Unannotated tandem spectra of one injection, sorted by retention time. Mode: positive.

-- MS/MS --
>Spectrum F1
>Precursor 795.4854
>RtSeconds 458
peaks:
159.1175 -> 6
181.0497 -> 6
184.0399 -> 6
191.1022 -> 6
226.9497 -> 7
301.1010 -> 8
301.8947 -> 8
347.0800 -> 5
384.1773 -> 6
392.3117 -> 5
413.2069 -> 7
438.2832 -> 5
443.1970 -> 6
447.8011 -> 5
458.9207 -> 6
469.2018 -> 9
471.2173 -> 5
478.1497 -> 13
495.2170 -> 5
498.2244 -> 6
499.2200 -> 5
500.2064 -> 5
510.2765 -> 5
511.2879 -> 8
551.2812 -> 5
625.3406 -> 5
651.3864 -> 7
695.3906 -> 10
703.5013 -> 6
721.4030 -> 23
722.0934 -> 5
722.4157 -> 9
723.3294 -> 6
723.4235 -> 13
752.7144 -> 6
795.4850 -> 100

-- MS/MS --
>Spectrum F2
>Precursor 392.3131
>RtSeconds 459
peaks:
108.0459 -> 5
135.1200 -> 6
150.0890 -> 10
164.1057 -> 12
166.1221 -> 5
178.1222 -> 6
179.1240 -> 5
191.1379 -> 4
206.1543 -> 5
207.1610 -> 5
220.1681 -> 10
221.1735 -> 32
222.1790 -> 14
223.1982 -> 5
232.0560 -> 5
236.1611 -> 15
238.1857 -> 4
243.0835 -> 5
250.1769 -> 12
262.1758 -> 4
262.2034 -> 5
264.1898 -> 8
290.2096 -> 4
292.1743 -> 5
322.0491 -> 6
322.1384 -> 5
322.2349 -> 6
349.1779 -> 5
365.2239 -> 5
374.2093 -> 5
374.3049 -> 11
374.3459 -> 8
375.3064 -> 12
378.2241 -> 5
390.3051 -> 6
392.3129 -> 100

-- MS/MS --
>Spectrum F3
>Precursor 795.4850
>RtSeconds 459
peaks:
74.9450 -> 8
156.0395 -> 9
185.0485 -> 7
195.1069 -> 9
199.0520 -> 8
247.1342 -> 8
293.2056 -> 12
301.0898 -> 13
317.2029 -> 10
320.2314 -> 7
357.1570 -> 9
373.1026 -> 16
374.1092 -> 7
431.2739 -> 8
443.1927 -> 11
457.2281 -> 8
464.2504 -> 10
467.2164 -> 8
471.2287 -> 11
483.2222 -> 11
509.2639 -> 30
510.2751 -> 8
581.2999 -> 8
609.3235 -> 8
623.3365 -> 7
625.3405 -> 8
651.3350 -> 7
652.3860 -> 9
689.4038 -> 8
695.3965 -> 8
696.3978 -> 10
721.4134 -> 29
722.4039 -> 15
723.4044 -> 8
760.8063 -> 7
795.4831 -> 100

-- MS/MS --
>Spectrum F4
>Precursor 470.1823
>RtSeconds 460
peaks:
170.1376 -> 8
187.1090 -> 7
201.0027 -> 8
211.0723 -> 8
235.1374 -> 9
241.1881 -> 8
242.0451 -> 8
263.0258 -> 6
269.1618 -> 7
271.1770 -> 10
297.8107 -> 7
308.1828 -> 6
383.3311 -> 6
393.3064 -> 6
397.1861 -> 6
398.2325 -> 17
404.1739 -> 8
423.8416 -> 7
432.1795 -> 7
434.2073 -> 100
435.2089 -> 27
436.2112 -> 38
437.2107 -> 5
437.9749 -> 6
467.3000 -> 7
467.5337 -> 10
470.1774 -> 12

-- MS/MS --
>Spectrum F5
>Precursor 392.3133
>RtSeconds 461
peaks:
50.9235 -> 5
108.0467 -> 4
111.8735 -> 4
132.0652 -> 4
150.0909 -> 5
177.1182 -> 4
178.1185 -> 4
179.1295 -> 4
184.0698 -> 4
191.1271 -> 4
192.1359 -> 5
195.1154 -> 3
206.1499 -> 4
220.1640 -> 11
221.1758 -> 42
222.1791 -> 12
223.1839 -> 4
233.1733 -> 4
236.1627 -> 11
237.1635 -> 4
249.2007 -> 4
250.1774 -> 17
251.1819 -> 7
264.1914 -> 7
276.1913 -> 4
280.6886 -> 5
297.3167 -> 5
332.2584 -> 4
348.3236 -> 8
352.1488 -> 4
366.3015 -> 4
372.4523 -> 5
374.2990 -> 14
375.3050 -> 6
390.2590 -> 5
392.3139 -> 100

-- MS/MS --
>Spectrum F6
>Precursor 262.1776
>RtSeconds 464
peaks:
134.1342 -> 7
135.0786 -> 8
156.9785 -> 7
168.8139 -> 7
189.1541 -> 8
201.0003 -> 8
219.1377 -> 7
240.0913 -> 10
257.9799 -> 13
262.1768 -> 100

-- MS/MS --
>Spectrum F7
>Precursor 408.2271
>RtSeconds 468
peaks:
119.0849 -> 3
127.0434 -> 4
135.0557 -> 5
140.8245 -> 4
145.0552 -> 3
147.0323 -> 3
168.9462 -> 4
189.1270 -> 3
195.0297 -> 3
201.0768 -> 3
201.1220 -> 4
233.1496 -> 4
240.1423 -> 3
251.2009 -> 3
252.2046 -> 3
263.1223 -> 4
264.1190 -> 4
303.1524 -> 3
307.1613 -> 7
308.1944 -> 4
309.1512 -> 4
309.1945 -> 4
311.1680 -> 3
323.2300 -> 4
324.6844 -> 4
325.1681 -> 17
326.1660 -> 3
342.1525 -> 3
349.1770 -> 5
355.1927 -> 3
372.2512 -> 100
373.2585 -> 13
391.1971 -> 3
397.2272 -> 5
405.2644 -> 3
408.2287 -> 71

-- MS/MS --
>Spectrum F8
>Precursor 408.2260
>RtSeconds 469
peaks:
120.0401 -> 7
155.0023 -> 7
186.0030 -> 11
209.1140 -> 8
226.9489 -> 7
240.0402 -> 8
240.2684 -> 7
258.1717 -> 7
273.1739 -> 7
275.1842 -> 12
293.0597 -> 7
299.1730 -> 8
300.8415 -> 8
307.1517 -> 7
308.1590 -> 7
314.1271 -> 7
316.1976 -> 9
324.1820 -> 9
325.1657 -> 8
325.2364 -> 8
341.1418 -> 12
341.2359 -> 8
342.1789 -> 18
343.1430 -> 7
349.1676 -> 8
362.8437 -> 7
371.7462 -> 9
372.2513 -> 100
373.2530 -> 28
374.2519 -> 8
381.2155 -> 7
387.2268 -> 9
388.2889 -> 8
390.2680 -> 8
397.7266 -> 8
408.2254 -> 62

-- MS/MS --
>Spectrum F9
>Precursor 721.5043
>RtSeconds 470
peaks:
158.9647 -> 7
240.0371 -> 4
251.1148 -> 5
273.1772 -> 4
293.1823 -> 4
313.2771 -> 3
326.9688 -> 4
365.1752 -> 5
374.3007 -> 100
375.3039 -> 21
386.2522 -> 4
391.2083 -> 4
410.1545 -> 4
455.3513 -> 4
467.2647 -> 4
495.3065 -> 5
561.4399 -> 4
562.2477 -> 5
630.4187 -> 4
651.2718 -> 4
718.7667 -> 5
719.4450 -> 3
721.5029 -> 24

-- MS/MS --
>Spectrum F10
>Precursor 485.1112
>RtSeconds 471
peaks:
105.0651 -> 5
133.9936 -> 9
229.2243 -> 5
233.1249 -> 6
258.1205 -> 6
357.1228 -> 5
397.2068 -> 5
407.8040 -> 5
443.3206 -> 5
446.1464 -> 7
448.1512 -> 5
451.1860 -> 5
464.3695 -> 5
465.2405 -> 6
480.4393 -> 5
482.3104 -> 9
482.3695 -> 5
483.3754 -> 5
485.1134 -> 100

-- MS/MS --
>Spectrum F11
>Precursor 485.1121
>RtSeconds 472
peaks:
126.0537 -> 2
160.0507 -> 2
165.0881 -> 2
186.1280 -> 2
225.0580 -> 2
232.1566 -> 2
248.9874 -> 2
269.1789 -> 2
279.7994 -> 2
286.2683 -> 2
308.1696 -> 2
311.2660 -> 2
322.0642 -> 2
356.1131 -> 2
374.2947 -> 2
398.8906 -> 2
417.1942 -> 2
447.4315 -> 2
451.1905 -> 2
454.1758 -> 2
479.2232 -> 2
481.3824 -> 2
483.3120 -> 2
485.1131 -> 100

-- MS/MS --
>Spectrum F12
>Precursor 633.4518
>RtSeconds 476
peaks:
123.1191 -> 8
212.1499 -> 6
224.9267 -> 10
226.9502 -> 16
250.2232 -> 6
271.2466 -> 7
319.2203 -> 7
362.9253 -> 8
366.1421 -> 7
374.2901 -> 7
375.2487 -> 6
375.2984 -> 18
376.2845 -> 6
380.3181 -> 8
388.8030 -> 7
414.8357 -> 7
449.2521 -> 12
498.8942 -> 7
512.0880 -> 6
543.0840 -> 7
582.8442 -> 6
633.4525 -> 100

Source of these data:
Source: Cyanobacteria
Instrument: maXis
Preparation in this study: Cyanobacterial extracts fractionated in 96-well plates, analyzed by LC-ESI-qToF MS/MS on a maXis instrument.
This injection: method: LC-ESI-qToF MS/MS, maXis
Project: Cyanobacteria
